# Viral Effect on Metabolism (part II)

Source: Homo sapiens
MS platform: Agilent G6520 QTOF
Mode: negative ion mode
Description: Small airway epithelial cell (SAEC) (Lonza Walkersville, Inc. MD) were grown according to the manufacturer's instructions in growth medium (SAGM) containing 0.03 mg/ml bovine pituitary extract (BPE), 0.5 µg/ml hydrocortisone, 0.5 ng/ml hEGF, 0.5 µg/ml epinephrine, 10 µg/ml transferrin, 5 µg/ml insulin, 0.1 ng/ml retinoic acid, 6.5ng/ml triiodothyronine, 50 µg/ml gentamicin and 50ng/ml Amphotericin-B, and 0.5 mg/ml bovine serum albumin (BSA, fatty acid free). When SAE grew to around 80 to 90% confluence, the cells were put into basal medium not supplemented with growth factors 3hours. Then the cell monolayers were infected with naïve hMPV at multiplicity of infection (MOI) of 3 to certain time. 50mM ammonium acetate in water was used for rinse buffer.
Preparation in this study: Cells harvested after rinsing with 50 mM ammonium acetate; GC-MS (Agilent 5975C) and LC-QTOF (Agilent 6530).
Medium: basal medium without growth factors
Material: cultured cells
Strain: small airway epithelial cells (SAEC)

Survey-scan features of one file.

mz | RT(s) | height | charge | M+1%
663.357 | 658 | 1.1e3 | 1 | 60
365.254 | 658 | 1.0e3 | - | -
594.959 | 658 | 1.0e3 | - | -
254.957 | 659 | 2.1e3 | - | -
387.028 | 659 | 2.0e3 | - | -
394.974 | 659 | 1.1e3 | - | -
494.973 | 659 | 1.0e3 | - | -
309.102 | 660 | 2.9e3 | - | -
373.054 | 660 | 2.3e3 | - | -
273.042 | 661 | 1.8e3 | - | -
419.149 | 661 | 1.8e3 | - | -
414.990 | 661 | 1.4e3 | - | -
455.056 | 661 | 1.2e3 | - | -
405.182 | 661 | 1.1e3 | - | -
565.107 | 661 | 1.1e3 | - | -
518.958 | 661 | 1.0e3 | - | -
568.954 | 662 | 3.2e3 | - | -
415.065 | 662 | 2.2e3 | - | -
286.903 | 662 | 2.0e3 | - | -
439.028 | 662 | 1.8e3 | - | -
608.947 | 662 | 1.8e3 | - | -
199.170 | 662 | 1.3e3 | - | -
674.919 | 662 | 1.3e3 | - | -
227.201 | 663 | 2.3e3 | - | -
163.049 | 663 | 2.1e3 | - | -
387.024 | 663 | 1.9e3 | - | -
518.955 | 663 | 1.5e3 | - | -
663.362 | 663 | 1.2e3 | - | -
371.185 | 663 | 1.1e3 | - | -
511.311 | 663 | 1.0e3 | - | -
459.149 | 663 | 1.0e3 | - | -
345.072 | 664 | 2.0e3 | - | -
341.064 | 664 | 1.6e3 | - | -
353.178 | 664 | 1.5e3 | - | -
525.111 | 664 | 1.4e3 | - | -
334.139 | 664 | 1.2e3 | - | -
471.008 | 664 | 1.2e3 | - | -
459.142 | 664 | 1.2e3 | - | -
343.131 | 664 | 1.0e3 | - | -
273.045 | 665 | 2.0e3 | - | -
349.095 | 665 | 1.8e3 | - | -
165.015 | 665 | 1.4e3 | - | -
431.096 | 665 | 1.1e3 | - | -
304.169 | 665 | 1.1e3 | - | -
192.032 | 665 | 1.1e3 | - | -
455.061 | 665 | 1.0e3 | - | -
205.052 | 666 | 2.1e3 | - | -
249.079 | 666 | 1.9e3 | - | -
412.994 | 666 | 1.6e3 | - | -
487.276 | 666 | 1.4e3 | - | -
391.106 | 666 | 1.2e3 | - | -
229.081 | 666 | 1.1e3 | - | -
706.993 | 666 | 1.0e3 | - | -
205.055 | 667 | 2.4e3 | - | -
584.927 | 667 | 1.1e3 | - | -
473.283 | 668 | 1.3e3 | - | -
474.952 | 668 | 1.2e3 | - | -
275.057 | 669 | 1.0e3 | - | -
309.022 | 669 | 1.0e3 | - | -
134.973 | 671 | 1.9e3 | - | -
544.976 | 671 | 1.1e3 | - | -
281.250 | 671 | 1.0e3 | - | -
286.909 | 672 | 1.7e3 | - | -
276.942 | 672 | 1.7e3 | - | -
291.094 | 673 | 2.0e3 | - | -
466.957 | 673 | 1.3e3 | - | -
430.972 | 674 | 1.3e3 | - | -
271.084 | 675 | 2.0e3 | - | -
262.073 | 675 | 1.2e3 | - | -
334.135 | 675 | 1.1e3 | - | -
230.986 | 676 | 2.4e3 | - | -
414.255 | 676 | 1.4e3 | - | -
247.984 | 676 | 1.1e3 | - | -
375.006 | 676 | 1.1e3 | - | -
345.007 | 677 | 3.1e3 | - | -
255.026 | 677 | 2.3e3 | - | -
165.019 | 677 | 1.7e3 | - | -
387.029 | 677 | 1.6e3 | - | -
487.279 | 678 | 1.8e3 | - | -
304.936 | 678 | 1.0e3 | - | -
253.073 | 679 | 2.3e3 | - | -
473.277 | 679 | 1.4e3 | - | -
368.912 | 679 | 1.3e3 | - | -
211.064 | 679 | 1.2e3 | - | -
220.064 | 681 | 1.5e3 | - | -
325.029 | 681 | 1.5e3 | - | -
156.954 | 682 | 2.8e3 | - | -
329.063 | 682 | 1.1e3 | - | -
417.268 | 683 | 1.3e3 | - | -
392.932 | 683 | 1.3e3 | - | -
248.051 | 683 | 1.2e3 | - | -
584.929 | 683 | 1.0e3 | - | -
591.331 | 684 | 1.2e3 | - | -
262.076 | 684 | 1.2e3 | - | -
261.059 | 685 | 1.2e3 | - | -
286.102 | 686 | 1.4e3 | - | -
343.126 | 686 | 1.1e3 | - | -
518.959 | 686 | 1.1e3 | - | -
229.084 | 687 | 1.1e3 | - | -
394.975 | 688 | 1.3e3 | - | -
242.946 | 688 | 1.1e3 | - | -
349.034 | 688 | 1.0e3 | - | -
365.242 | 688 | 1.0e3 | - | -
217.002 | 688 | 1.0e3 | - | -
205.052 | 689 | 1.8e3 | - | -
194.983 | 689 | 1.1e3 | - | -
349.092 | 690 | 1.3e3 | - | -
277.020 | 690 | 1.2e3 | - | -
192.069 | 691 | 1.8e3 | - | -
339.038 | 691 | 1.6e3 | - | -
225.081 | 691 | 1.3e3 | - | -
309.026 | 691 | 1.2e3 | - | -
365.253 | 691 | 1.2e3 | - | -
280.980 | 692 | 2.6e3 | - | -
291.096 | 692 | 1.9e3 | - | -
473.278 | 692 | 1.5e3 | - | -
358.168 | 692 | 1.5e3 | - | -
478.966 | 692 | 1.3e3 | - | -
275.053 | 692 | 1.1e3 | - | -
597.402 | 692 | 1.1e3 | - | -
426.959 | 693 | 1.0e3 | - | -
514.297 | 694 | 1.6e3 | - | -
529.285 | 694 | 1.4e3 | - | -
176.929 | 694 | 1.4e3 | - | -
261.128 | 694 | 1.2e3 | - | -
330.981 | 695 | 1.6e3 | - | -
446.251 | 695 | 1.1e3 | - | -
372.999 | 696 | 2.3e3 | - | -
416.841 | 696 | 2.0e3 | - | -
339.036 | 696 | 1.6e3 | - | -
325.026 | 696 | 1.3e3 | - | -
360.989 | 697 | 1.2e3 | - | -
261.055 | 697 | 1.1e3 | - | -
665.335 | 697 | 1.0e3 | - | -
497.279 | 698 | 1.1e3 | - | -
345.010 | 700 | 1.8e3 | - | -
349.036 | 700 | 1.1e3 | - | -
305.027 | 701 | 2.4e3 | - | -
286.915 | 701 | 2.0e3 | - | -
307.027 | 701 | 1.6e3 | - | -
473.284 | 701 | 1.5e3 | - | -
255.023 | 701 | 1.5e3 | - | -
516.294 | 701 | 1.2e3 | - | -
239.088 | 701 | 1.1e3 | - | -
495.281 | 701 | 1.0e3 | - | -
489.286 | 702 | 2.0e3 | - | -
267.035 | 702 | 1.5e3 | - | -
368.915 | 702 | 1.3e3 | - | -
271.026 | 702 | 1.2e3 | - | -
196.991 | 702 | 1.2e3 | - | -
494.965 | 702 | 1.1e3 | - | -
344.963 | 703 | 2.2e3 | - | -
254.958 | 703 | 2.2e3 | - | -
291.097 | 703 | 1.9e3 | - | -
488.274 | 703 | 1.4e3 | - | -
544.967 | 703 | 1.1e3 | - | -
232.919 | 703 | 1.1e3 | - | -
448.265 | 704 | 1.2e3 | - | -
243.075 | 705 | 1.9e3 | - | -
211.065 | 705 | 1.4e3 | - | -
391.238 | 705 | 1.1e3 | - | -
178.982 | 706 | 1.2e3 | - | -
514.301 | 707 | 1.6e3 | - | -
503.281 | 707 | 1.3e3 | - | -
326.906 | 708 | 1.2e3 | - | -
366.844 | 708 | 1.2e3 | - | -
258.922 | 708 | 1.1e3 | - | -
302.943 | 709 | 1.2e3 | - | -
661.369 | 709 | 1.2e3 | - | -
358.164 | 709 | 1.1e3 | - | -
323.201 | 709 | 1.1e3 | - | -
302.947 | 710 | 1.6e3 | - | -
531.283 | 710 | 1.4e3 | - | -
417.270 | 710 | 1.3e3 | - | -
262.954 | 711 | 3.1e3 | - | -
334.142 | 711 | 1.1e3 | - | -
201.060 | 711 | 1.1e3 | - | -
476.318 | 711 | 1.0e3 | - | -
209.069 | 712 | 2.1e3 | - | -
360.985 | 712 | 1.2e3 | - | -
318.920 | 712 | 1.1e3 | - | -
543.299 | 712 | 1.0e3 | - | -
205.063 | 713 | 1.5e3 | - | -
248.047 | 713 | 1.4e3 | - | -
196.987 | 713 | 1.1e3 | - | -
209.067 | 714 | 1.7e3 | - | -
448.261 | 714 | 1.2e3 | - | -
365.247 | 714 | 1.1e3 | - | -
416.845 | 714 | 1.1e3 | - | -
302.886 | 714 | 1.1e3 | - | -
492.287 | 714 | 1.1e3 | - | -
273.023 | 715 | 1.1e3 | - | -
275.051 | 715 | 1.1e3 | - | -
143.020 | 715 | 1.1e3 | - | -
112.986 | 715 | 1.1e3 | - | -
238.903 | 716 | 1.4e3 | - | -
599.381 | 716 | 1.1e3 | - | -
663.355 | 717 | 1.7e3 | - | -
220.065 | 717 | 1.7e3 | - | -
472.250 | 717 | 1.3e3 | - | -
516.286 | 717 | 1.3e3 | - | -
165.019 | 718 | 1.5e3 | - | -
211.063 | 718 | 1.1e3 | - | -
235.181 | 719 | 1.7e3 | - | -
418.252 | 719 | 1.1e3 | - | -
476.315 | 719 | 1.0e3 | - | -
205.058 | 720 | 1.6e3 | - | -
337.229 | 720 | 1.3e3 | - | -
225.084 | 720 | 1.2e3 | - | -
537.335 | 720 | 1.1e3 | - | -
471.262 | 721 | 1.4e3 | - | -
302.944 | 721 | 1.4e3 | - | -
432.263 | 721 | 1.3e3 | - | -
220.942 | 722 | 2.3e3 | - | -
344.966 | 722 | 1.8e3 | - | -
386.818 | 722 | 1.1e3 | - | -
505.266 | 722 | 1.1e3 | - | -
474.258 | 722 | 1.0e3 | - | -
245.044 | 723 | 2.8e3 | - | -
488.275 | 723 | 1.5e3 | - | -
515.293 | 724 | 2.5e3 | - | -
276.050 | 724 | 1.2e3 | - | -
318.917 | 724 | 1.2e3 | - | -
501.268 | 724 | 1.0e3 | - | -
174.955 | 725 | 1.2e3 | - | -
418.248 | 725 | 1.2e3 | - | -
334.896 | 725 | 1.1e3 | - | -
236.917 | 725 | 1.1e3 | - | -
270.934 | 726 | 1.7e3 | - | -
261.058 | 726 | 1.4e3 | - | -
337.232 | 726 | 1.4e3 | - | -
236.861 | 726 | 1.2e3 | - | -
255.022 | 726 | 1.1e3 | - | -
344.974 | 727 | 1.7e3 | - | -
191.067 | 727 | 1.3e3 | - | -
241.217 | 728 | 1.5e3 | - | -
357.216 | 728 | 1.1e3 | - | -
307.034 | 728 | 1.1e3 | - | -
347.211 | 728 | 1.1e3 | - | -
468.277 | 728 | 1.0e3 | - | -
165.034 | 729 | 2.1e3 | - | -
291.095 | 729 | 1.3e3 | - | -
529.285 | 730 | 1.4e3 | - | -
399.146 | 730 | 1.0e3 | - | -
173.957 | 731 | 1.8e3 | - | -
330.980 | 731 | 1.8e3 | - | -
232.917 | 731 | 1.5e3 | - | -
360.929 | 731 | 1.2e3 | - | -
354.853 | 731 | 1.1e3 | - | -
192.902 | 731 | 1.1e3 | - | -
278.925 | 732 | 1.4e3 | - | -
463.282 | 732 | 1.4e3 | - | -
342.824 | 732 | 1.1e3 | - | -
243.078 | 732 | 1.1e3 | - | -
307.030 | 732 | 1.0e3 | - | -
270.929 | 733 | 1.4e3 | - | -
352.863 | 733 | 1.1e3 | - | -
490.291 | 733 | 1.0e3 | - | -
192.957 | 734 | 2.3e3 | - | -
230.987 | 735 | 2.2e3 | - | -
263.053 | 735 | 1.4e3 | - | -
308.100 | 735 | 1.2e3 | - | -
1041.043 | 735 | 1.1e3 | - | -
136.937 | 736 | 2.0e3 | - | -
635.357 | 736 | 1.7e3 | - | -
608.381 | 736 | 1.1e3 | - | -
94.981 | 737 | 2.8e3 | - | -
471.261 | 737 | 1.5e3 | - | -
637.346 | 737 | 1.2e3 | - | -
364.241 | 737 | 1.0e3 | - | -
201.027 | 738 | 2.6e3 | - | -
503.274 | 738 | 1.7e3 | - | -
475.301 | 738 | 1.5e3 | - | -
230.914 | 738 | 1.3e3 | - | -
286.102 | 738 | 1.3e3 | - | -
211.067 | 738 | 1.2e3 | - | -
462.278 | 738 | 1.1e3 | - | -
513.294 | 739 | 1.7e3 | - | -
357.170 | 739 | 1.5e3 | - | -
225.077 | 739 | 1.1e3 | - | -
214.939 | 740 | 2.7e3 | - | -
238.904 | 740 | 1.3e3 | - | -
511.322 | 741 | 2.7e3 | - | -
194.940 | 741 | 2.6e3 | - | -
490.281 | 741 | 1.3e3 | - | -
388.133 | 741 | 1.3e3 | - | -
665.333 | 741 | 1.1e3 | - | -
261.056 | 742 | 1.7e3 | - | -
494.297 | 742 | 1.6e3 | - | -
174.951 | 742 | 1.3e3 | - | -
502.255 | 742 | 1.2e3 | - | -
470.255 | 743 | 2.3e3 | - | -
472.254 | 743 | 1.7e3 | - | -
217.003 | 743 | 1.6e3 | - | -
501.265 | 743 | 1.3e3 | - | -
516.289 | 743 | 1.2e3 | - | -
274.053 | 744 | 2.4e3 | - | -
210.915 | 744 | 2.0e3 | - | -
156.952 | 744 | 1.7e3 | - | -
151.028 | 744 | 1.4e3 | - | -
380.976 | 744 | 1.2e3 | - | -
132.936 | 746 | 2.6e3 | - | -
164.978 | 746 | 1.5e3 | - | -
248.048 | 746 | 1.5e3 | - | -
114.926 | 746 | 1.4e3 | - | -
543.298 | 746 | 1.2e3 | - | -
463.287 | 747 | 1.9e3 | - | -
294.898 | 747 | 1.4e3 | - | -
271.082 | 748 | 1.6e3 | - | -
432.816 | 748 | 1.2e3 | - | -
294.901 | 749 | 1.8e3 | - | -
417.266 | 749 | 1.5e3 | - | -
180.995 | 750 | 2.0e3 | - | -
275.103 | 750 | 1.3e3 | - | -
280.983 | 751 | 1.7e3 | - | -
262.876 | 751 | 1.2e3 | - | -
382.817 | 751 | 1.1e3 | - | -
261.055 | 751 | 1.1e3 | - | -
448.789 | 751 | 1.1e3 | - | -
230.989 | 752 | 1.9e3 | - | -
276.854 | 752 | 1.6e3 | - | -
253.216 | 752 | 1.4e3 | - | -
201.026 | 752 | 1.2e3 | - | -
269.043 | 752 | 1.1e3 | - | -
263.104 | 752 | 1.1e3 | - | -
432.811 | 752 | 1.0e3 | - | -
236.861 | 753 | 2.0e3 | - | -
206.913 | 753 | 1.4e3 | - | -
490.287 | 753 | 1.2e3 | - | -
495.274 | 753 | 1.2e3 | - | -
222.889 | 754 | 1.6e3 | - | -
444.244 | 754 | 1.5e3 | - | -
154.062 | 754 | 1.3e3 | - | -
637.345 | 754 | 1.2e3 | - | -
154.916 | 755 | 2.6e3 | - | -
366.843 | 755 | 1.5e3 | - | -
357.170 | 755 | 1.2e3 | - | -
342.826 | 756 | 2.0e3 | - | -
474.270 | 756 | 1.3e3 | - | -
258.920 | 756 | 1.0e3 | - | -
517.282 | 757 | 2.0e3 | - | -
533.264 | 757 | 1.0e3 | - | -
174.059 | 758 | 2.2e3 | - | -
325.019 | 758 | 2.1e3 | - | -
476.328 | 758 | 2.1e3 | - | -
635.357 | 758 | 1.6e3 | 1 | 44
271.009 | 758 | 1.5e3 | - | -
583.350 | 758 | 1.4e3 | - | -
140.941 | 758 | 1.2e3 | - | -
210.917 | 758 | 1.0e3 | - | -
156.989 | 759 | 2.0e3 | - | -
178.985 | 759 | 1.0e3 | - | -
277.050 | 760 | 1.1e3 | - | -
261.058 | 760 | 1.0e3 | - | -
351.093 | 761 | 1.2e3 | - | -
450.306 | 761 | 1.0e3 | - | -
255.025 | 762 | 1.8e3 | - | -
565.320 | 762 | 1.1e3 | - | -
205.052 | 763 | 2.2e3 | - | -
497.275 | 763 | 1.2e3 | - | -
445.273 | 763 | 1.1e3 | - | -
461.284 | 764 | 2.9e3 | - | -
448.266 | 764 | 1.7e3 | - | -
202.054 | 765 | 2.7e3 | - | -
488.281 | 765 | 1.9e3 | - | -
505.267 | 765 | 1.0e3 | - | -
486.248 | 765 | 1.0e3 | - | -
476.333 | 766 | 1.8e3 | - | -
391.246 | 766 | 1.5e3 | - | -
365.233 | 766 | 1.5e3 | - | -
583.341 | 766 | 1.3e3 | - | -
263.103 | 766 | 1.1e3 | - | -
291.101 | 767 | 1.7e3 | - | -
280.987 | 767 | 1.6e3 | - | -
418.252 | 767 | 1.3e3 | - | -
350.863 | 767 | 1.0e3 | - | -
755.455 | 767 | 1.0e3 | - | -
661.373 | 767 | 1.0e3 | - | -
435.284 | 768 | 2.2e3 | - | -
215.035 | 768 | 1.2e3 | - | -
287.048 | 768 | 1.0e3 | - | -
477.320 | 768 | 1.0e3 | - | -
463.286 | 769 | 2.0e3 | - | -
517.289 | 769 | 1.6e3 | - | -
502.252 | 769 | 1.3e3 | - | -
281.249 | 769 | 1.0e3 | - | -
529.284 | 770 | 1.4e3 | - | -
210.913 | 770 | 1.2e3 | - | -
514.299 | 771 | 2.4e3 | - | -
304.169 | 771 | 1.9e3 | - | -
475.298 | 771 | 1.6e3 | - | -
154.915 | 772 | 2.7e3 | - | -
591.333 | 772 | 1.7e3 | - | -
61.989 | 772 | 1.6e3 | - | -
637.337 | 772 | 1.2e3 | - | -
196.993 | 773 | 1.4e3 | - | -
262.074 | 773 | 1.4e3 | - | -
261.126 | 773 | 1.3e3 | - | -
529.288 | 773 | 1.2e3 | - | -
327.013 | 773 | 1.1e3 | - | -
